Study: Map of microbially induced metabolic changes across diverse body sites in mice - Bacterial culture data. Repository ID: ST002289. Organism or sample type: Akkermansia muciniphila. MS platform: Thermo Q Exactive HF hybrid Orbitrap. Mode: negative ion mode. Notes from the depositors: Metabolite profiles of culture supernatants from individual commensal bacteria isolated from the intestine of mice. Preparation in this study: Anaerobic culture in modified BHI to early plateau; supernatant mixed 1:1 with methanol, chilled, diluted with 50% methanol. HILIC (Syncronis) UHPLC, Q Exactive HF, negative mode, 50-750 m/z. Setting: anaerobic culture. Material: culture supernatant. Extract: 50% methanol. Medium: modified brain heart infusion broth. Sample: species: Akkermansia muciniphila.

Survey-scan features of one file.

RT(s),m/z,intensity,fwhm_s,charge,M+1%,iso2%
329,278.997,1.7e5,4,1,8,109
329,176.816,1.5e5,8,-,-,-
329,80.916,3.8e5,5,-,-,-
329,78.919,3.4e5,6,-,-,-
329,201.821,2.9e5,7,-,-,-
329,178.814,2.0e5,7,-,-,-
329,222.764,1.6e5,4,-,-,-
329,270.750,1.3e5,7,-,-,-
330,243.061,6.7e5,6,1,9,1
330,199.823,1.9e5,7,-,-,-
332,277.154,1.4e5,4,1,17,-
334,243.170,1.1e6,5,1,13,1
334,256.093,3.3e5,6,1,10,-
334,214.082,4.8e5,5,1,8,1
334,184.072,2.2e5,5,1,6,-
334,298.139,1.9e5,4,1,11,-
335,302.098,1.4e5,5,1,12,4
336,84.009,3.6e5,24,-,-,-
336,342.238,1.6e5,6,1,16,-
336,167.020,2.1e5,5,1,4,-
337,157.871,2.3e5,25,-,-,-
338,370.160,4.9e5,4,1,18,-
338,126.935,2.1e5,4,-,-,-
338,128.932,1.3e5,4,-,-,-
339,87.008,1.4e7,18,1,3,1
339,197.006,1.1e6,14,1,6,1
339,372.113,3.1e5,16,1,12,-
339,132.867,3.1e5,36,-,-,-
339,224.802,2.7e5,35,-,-,-
339,284.124,2.1e5,5,1,14,-
341,263.139,1.9e5,4,1,12,-
341,154.995,8.0e5,28,1,4,-
341,159.869,1.7e5,43,-,-,-
341,173.056,1.4e5,7,1,6,-
342,155.873,1.2e6,45,-,-,-
345,157.871,5.3e5,28,-,-,-
345,181.071,2.9e5,15,-,-,-
348,339.152,1.6e5,4,1,16,-
348,328.222,1.3e5,5,1,21,-
348,229.154,5.3e6,4,1,12,1
